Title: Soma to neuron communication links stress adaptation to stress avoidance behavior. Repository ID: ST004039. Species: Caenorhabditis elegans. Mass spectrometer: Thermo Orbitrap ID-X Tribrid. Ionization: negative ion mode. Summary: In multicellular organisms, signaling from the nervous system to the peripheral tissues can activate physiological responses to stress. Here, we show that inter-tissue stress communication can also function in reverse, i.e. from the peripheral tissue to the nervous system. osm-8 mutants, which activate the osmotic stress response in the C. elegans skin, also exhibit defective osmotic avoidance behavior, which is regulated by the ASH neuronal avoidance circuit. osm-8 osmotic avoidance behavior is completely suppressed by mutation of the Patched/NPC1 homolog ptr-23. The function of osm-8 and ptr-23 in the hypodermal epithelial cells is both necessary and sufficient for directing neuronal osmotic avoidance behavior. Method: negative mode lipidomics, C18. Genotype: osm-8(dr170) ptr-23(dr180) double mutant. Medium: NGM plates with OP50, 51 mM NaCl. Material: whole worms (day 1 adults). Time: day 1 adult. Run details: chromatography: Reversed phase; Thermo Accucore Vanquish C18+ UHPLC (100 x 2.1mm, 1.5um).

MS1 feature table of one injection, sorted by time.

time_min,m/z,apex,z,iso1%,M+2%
8.82,383.2072,7.2e4,-,-,-
8.82,814.5378,6.4e4,-,-,-
8.82,462.2422,5.8e4,-,-,-
8.82,401.2905,5.7e4,-,-,-
8.82,453.3581,5.4e4,-,-,-
8.82,301.0927,4.7e4,-,-,-
8.82,513.3065,4.7e4,-,-,-
8.82,461.3116,4.5e4,-,-,-
8.82,323.1498,4.4e4,-,-,-
8.85,836.5435,1.5e5,1,46,-
8.85,519.3172,6.1e4,-,-,-
8.85,281.1030,4.9e4,-,-,-
8.85,382.3403,4.3e4,-,-,-
8.85,545.3328,4.2e4,-,-,-
8.85,446.2473,4.0e4,-,-,-
8.88,543.2807,5.2e4,-,-,-
8.88,453.3945,4.4e4,-,-,-
8.90,932.5621,2.2e5,-,-,-
8.90,822.5279,9.8e4,1,54,-
8.90,473.3842,8.4e4,-,-,-
8.90,853.5340,5.7e4,-,-,-
8.90,295.1549,4.0e4,-,-,-
8.93,760.5488,1.7e5,1,52,-
8.95,491.2129,4.2e4,-,-,-
8.95,469.2440,4.0e4,-,-,-
8.98,750.5280,2.4e5,1,46,-
8.98,722.4754,1.7e5,1,48,-
9.00,671.4650,9.4e4,-,-,-
9.00,870.5463,8.4e4,-,-,-
9.00,254.2205,4.2e4,-,-,-
9.03,784.5124,1.1e5,1,51,-
9.05,808.5123,3.3e5,1,46,-
9.05,709.4805,1.6e5,-,-,-
9.05,405.2489,4.0e4,-,-,-
9.08,660.4604,3.4e5,1,43,-
9.08,746.4969,1.6e5,1,44,-
9.10,721.4807,2.5e5,-,-,-
9.10,908.5618,1.4e5,1,47,-
9.10,395.1918,5.9e4,-,-,-
9.10,589.2863,5.0e4,-,-,-
9.10,834.5276,4.4e4,-,-,-
9.10,415.1605,4.4e4,-,-,-
9.13,408.3480,1.0e5,-,-,-
9.13,685.5405,7.0e4,-,-,-
9.13,587.3070,4.5e4,-,-,-
9.15,748.4910,3.2e5,1,49,-
9.15,321.1917,4.5e4,-,-,-
9.15,270.2518,4.4e4,-,-,-
9.15,302.1690,4.0e4,-,-,-
9.18,593.3176,3.9e4,-,-,-
9.21,896.5619,1.5e5,1,56,-
9.21,790.5374,6.5e4,-,-,-
9.21,274.1012,5.2e4,-,-,-
9.21,327.1083,4.5e4,-,-,-
9.21,485.3115,4.2e4,-,-,-
9.23,776.5224,1.9e5,1,48,-
9.23,627.5202,1.7e5,1,52,-
9.23,471.2959,5.0e4,-,-,-
9.23,459.1866,4.4e4,-,-,-
9.23,362.1898,4.0e4,-,-,-
9.26,965.5357,1.4e5,1,48,-
9.26,768.5174,1.1e5,-,-,-
9.26,784.5120,1.0e5,-,-,-
9.26,854.5810,6.7e4,-,-,-
9.26,301.0927,5.5e4,-,-,-
9.26,280.2361,5.0e4,-,-,-
9.28,705.4728,7.3e4,-,-,-
9.28,257.2121,5.0e4,-,-,-
9.31,735.4963,2.7e5,-,-,-
9.31,796.5121,9.6e4,-,-,-
9.31,407.3139,9.5e4,-,-,-
9.31,637.2538,9.1e4,-,-,-
9.31,972.5933,8.3e4,-,-,-
9.31,290.1325,5.3e4,-,-,-
9.31,389.1449,4.1e4,-,-,-
9.33,615.5201,8.8e4,-,-,-
9.33,425.3632,5.4e4,-,-,-
9.33,439.3061,5.0e4,-,-,-
9.36,909.5659,5.0e4,-,-,-
9.36,261.1705,4.7e4,-,-,-
9.38,762.5070,2.3e5,1,42,-
9.38,853.5781,2.1e5,-,-,-
9.38,822.5280,9.2e4,-,-,-
9.38,577.3227,5.7e4,-,-,-
9.38,300.1532,5.7e4,-,-,-
9.38,253.1807,5.1e4,-,-,-
9.38,353.3057,4.4e4,-,-,-
9.38,367.2123,4.1e4,-,-,-
9.38,258.1426,4.1e4,-,-,-
9.41,555.3838,2.9e5,1,41,-
9.41,396.3480,1.1e5,-,-,-
9.41,920.5623,6.8e4,-,-,-
9.41,643.5149,6.5e4,-,-,-
9.43,471.3324,4.9e4,-,-,-
9.46,693.4730,2.8e5,1,55,-
9.46,834.5280,1.0e5,-,-,-
9.46,721.4806,6.7e4,-,-,-
9.46,339.2537,6.6e4,-,-,-
9.46,273.9785,4.4e4,-,-,-
9.46,295.1549,4.2e4,-,-,-
